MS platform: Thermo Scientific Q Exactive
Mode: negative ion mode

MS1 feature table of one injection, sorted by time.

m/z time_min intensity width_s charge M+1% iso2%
194.906 1.78 4.1e5 45 - - -
498.931 1.86 2.6e5 11 - - -
98.949 1.86 1.6e6 11 - - -
273.128 1.86 4.1e5 12 2 27 -
100.946 1.87 5.1e5 11 - - -
305.049 1.90 3.0e5 12 1 18 -
307.195 1.93 2.4e5 11 - - -
240.914 1.93 1.4e6 15 - - -
293.180 1.93 9.4e5 10 1 15 5
242.911 1.93 8.9e5 15 - - -
309.175 1.93 4.2e5 11 1 17 -
421.227 1.93 3.4e5 12 - - -
279.164 1.93 2.5e5 10 - - -
239.997 1.94 5.8e5 14 - - -
243.032 1.94 4.0e5 14 - - -
217.977 1.94 2.2e5 13 - - -
266.152 1.96 4.9e5 11 - - -
212.003 1.97 2.7e5 12 - - -
474.286 1.97 1.1e6 11 1 17 -
535.284 1.97 2.7e5 11 - - -
249.150 1.98 7.4e5 9 - - -
489.278 1.98 6.4e5 14 - - -
483.170 1.98 3.4e5 14 - - -
506.942 1.98 2.8e5 6 1 18 -
252.471 1.98 8.1e5 7 - - -
250.145 1.98 5.3e5 12 1 16 -
504.945 1.99 3.8e5 6 - - -
172.991 1.99 9.4e5 13 1 7 -
235.098 2.00 3.0e5 10 - - -
315.137 2.00 2.3e5 8 - - -
253.966 2.01 6.6e5 7 2 24 -
263.166 2.01 2.9e5 10 - - -
316.135 2.01 2.4e5 5 2 45 -
226.916 2.03 1.6e6 11 1 6 -
865.503 2.03 9.4e5 9 1 57 21
385.131 2.03 3.9e5 12 - - -
315.073 2.03 3.0e5 18 - - -
308.120 2.03 2.5e5 9 - - -
316.117 2.03 2.5e5 11 2 38 -
182.010 2.03 2.2e5 12 - - -
321.175 2.04 1.1e6 8 1 18 -
230.013 2.04 4.6e5 10 - - -
228.913 2.04 3.0e5 10 - - -
297.244 2.04 2.9e5 9 - - -
221.046 2.05 4.0e5 11 1 15 -
277.185 2.05 2.4e5 8 - - -
193.087 2.05 5.2e5 11 1 13 -
223.134 2.07 5.5e5 11 1 14 -
239.014 2.07 2.4e5 11 - - -
268.998 2.08 5.1e5 19 - - -
293.124 2.08 4.4e5 6 - - -
269.213 2.08 3.4e5 9 - - -
293.631 2.09 9.2e5 5 2 29 -
195.030 2.09 4.6e5 12 - - -
398.336 2.09 2.3e5 13 - - -
286.623 2.09 1.5e6 5 2 29 -
283.083 2.09 1.4e6 10 1 13 -
292.623 2.09 1.4e6 5 - - -
299.078 2.09 1.3e6 20 - - -
432.222 2.09 1.2e6 7 1 25 -
291.615 2.09 5.5e5 5 2 33 -
216.034 2.09 5.5e5 14 - - -
551.268 2.09 3.0e5 8 1 34 -
285.615 2.10 6.9e5 5 2 32 -
169.014 2.11 4.3e5 9 - - -
553.284 2.12 2.8e5 11 - - -
280.613 2.12 2.4e5 5 - - -
281.124 2.12 2.3e5 5 - - -
193.051 2.12 1.2e6 8 1 11 -
278.607 2.12 7.3e5 6 2 29 -
411.349 2.13 4.3e5 10 1 28 -
207.066 2.13 3.6e5 10 - - -
313.275 2.13 2.2e5 10 - - -
280.622 2.13 6.5e5 5 - - -
255.088 2.14 9.6e5 6 2 24 -
207.012 2.14 2.5e5 8 - - -
497.168 2.14 1.4e6 5 1 26 -
356.289 2.14 4.7e5 9 - - -
361.151 2.14 2.4e5 11 - - -
179.035 2.15 1.2e6 7 - - -
249.078 2.16 8.2e5 5 2 25 -
474.302 2.17 2.5e5 5 - - -
483.152 2.17 2.4e5 5 - - -
257.213 2.18 5.5e5 9 - - -
450.302 2.18 5.0e5 6 - - -
121.066 2.18 2.7e5 8 - - -
247.072 2.18 2.6e5 5 - - -
285.244 2.18 2.3e5 7 - - -
369.301 2.19 1.3e6 7 1 23 -
285.062 2.19 4.2e5 12 - - -
172.025 2.19 3.4e5 7 - - -
234.065 2.19 3.4e5 5 - - -
465.431 2.19 5.3e5 6 - - -
239.129 2.20 9.1e5 11 1 16 -
440.318 2.20 4.4e5 6 - - -
429.321 2.20 3.2e5 5 - - -
181.087 2.20 3.2e5 6 - - -
428.318 2.21 6.8e5 5 - - -
414.305 2.21 6.2e5 4 1 32 -
793.503 2.21 4.8e5 5 - - -
817.502 2.21 3.8e5 7 - - -
309.135 2.21 2.5e5 6 - - -
271.228 2.21 8.5e5 7 - - -
291.160 2.21 4.8e5 5 - - -
455.339 2.21 3.7e5 8 - - -
413.328 2.21 2.9e5 4 - - -
493.426 2.21 2.7e5 6 - - -
399.275 2.22 1.4e6 6 1 25 -
416.317 2.22 9.4e5 5 - - -
426.302 2.22 8.3e5 4 - - -
137.024 2.22 7.9e5 5 - - -
441.322 2.22 6.1e5 8 - - -
437.400 2.22 4.5e5 5 - - -
233.155 2.22 4.4e5 5 - - -
479.411 2.22 4.4e5 5 - - -
386.274 2.22 3.2e5 4 - - -
359.207 2.22 3.0e5 5 - - -
409.369 2.22 2.6e5 3 - - -
452.383 2.22 2.5e5 4 - - -
411.239 2.22 2.4e5 4 - - -
277.145 2.22 1.1e6 5 - - -
423.221 2.22 7.9e5 5 1 32 -
743.488 2.22 5.7e5 3 - - -
772.518 2.22 5.6e5 5 - - -
795.518 2.22 5.1e5 4 - - -
339.217 2.22 4.5e5 4 - - -
284.247 2.22 3.9e5 2 - - -
387.276 2.22 3.7e5 5 - - -
483.370 2.22 3.2e5 11 - - -
93.035 2.22 3.0e5 4 - - -
367.349 2.22 2.6e5 3 - - -
225.077 2.22 2.5e5 2 - - -
794.506 2.22 2.5e5 4 - - -
797.534 2.22 2.4e5 4 - - -
457.317 2.22 2.2e5 4 - - -
163.487 2.23 3.3e5 4 - - -
213.012 2.23 3.2e5 4 - - -
767.487 2.23 2.8e5 3 - - -
449.364 2.23 2.7e5 3 - - -
443.301 2.23 2.5e5 5 - - -
300.620 2.23 2.3e5 8 - - -
215.165 2.23 1.5e6 4 - - -
367.358 2.23 1.4e6 6 1 34 -
327.459 2.23 9.1e5 3 1 21 -
509.421 2.23 8.1e5 5 1 35 -
295.610 2.23 7.9e5 5 - - -
394.333 2.23 7.7e5 4 - - -
325.217 2.23 6.1e5 5 - - -
409.236 2.23 4.2e5 4 - - -
367.140 2.23 3.5e5 3 - - -
371.317 2.23 3.1e5 3 - - -
497.422 2.23 3.0e5 4 - - -
415.271 2.23 3.0e5 5 - - -
473.165 2.23 2.8e5 5 - - -
397.151 2.23 2.7e5 5 - - -
747.516 2.23 2.6e5 2 - - -
511.437 2.23 2.6e5 3 - - -
535.437 2.23 2.6e5 3 - - -
201.113 2.23 2.3e5 2 - - -
411.276 2.23 2.3e5 4 - - -
507.405 2.23 2.2e5 5 - - -
333.280 2.24 1.8e6 5 1 24 -
359.296 2.24 1.6e6 5 1 24 -
395.353 2.24 1.5e6 4 - - -
325.311 2.24 7.8e5 5 - - -
451.379 2.24 7.6e5 6 - - -
243.197 2.24 7.0e5 4 - - -
427.306 2.24 6.9e5 5 - - -
351.327 2.24 6.5e5 4 - - -
425.291 2.24 6.4e5 4 - - -
515.304 2.24 5.4e5 5 - - -
327.013 2.24 5.4e5 2 - - -
745.502 2.24 5.2e5 5 - - -
299.223 2.24 4.7e5 5 - - -
257.176 2.24 4.7e5 4 - - -
659.505 2.24 4.0e5 2 - - -
307.119 2.24 3.9e5 4 - - -
368.263 2.24 3.9e5 3 - - -
783.482 2.24 3.5e5 5 - - -
299.151 2.24 3.5e5 5 - - -
465.395 2.24 3.5e5 5 - - -
495.406 2.24 3.1e5 4 - - -
325.094 2.24 2.7e5 4 - - -
551.395 2.24 2.4e5 3 - - -
213.041 2.24 2.3e5 3 - - -
425.182 2.24 2.2e5 4 - - -
581.443 2.24 2.2e5 2 - - -
360.201 2.24 2.2e5 2 - - -
353.343 2.24 1.2e6 4 1 24 -
382.331 2.24 1.2e6 4 1 30 -
335.296 2.24 1.1e6 5 1 28 -
437.364 2.24 1.0e6 5 - - -
223.098 2.24 6.8e5 3 - - -
459.345 2.24 5.6e5 5 - - -
465.359 2.24 5.5e5 7 - - -
342.247 2.24 5.4e5 3 - - -
355.213 2.24 4.7e5 4 - - -
469.342 2.24 4.7e5 3 - - -
303.036 2.24 4.3e5 1 - - -
413.255 2.24 3.3e5 5 - - -
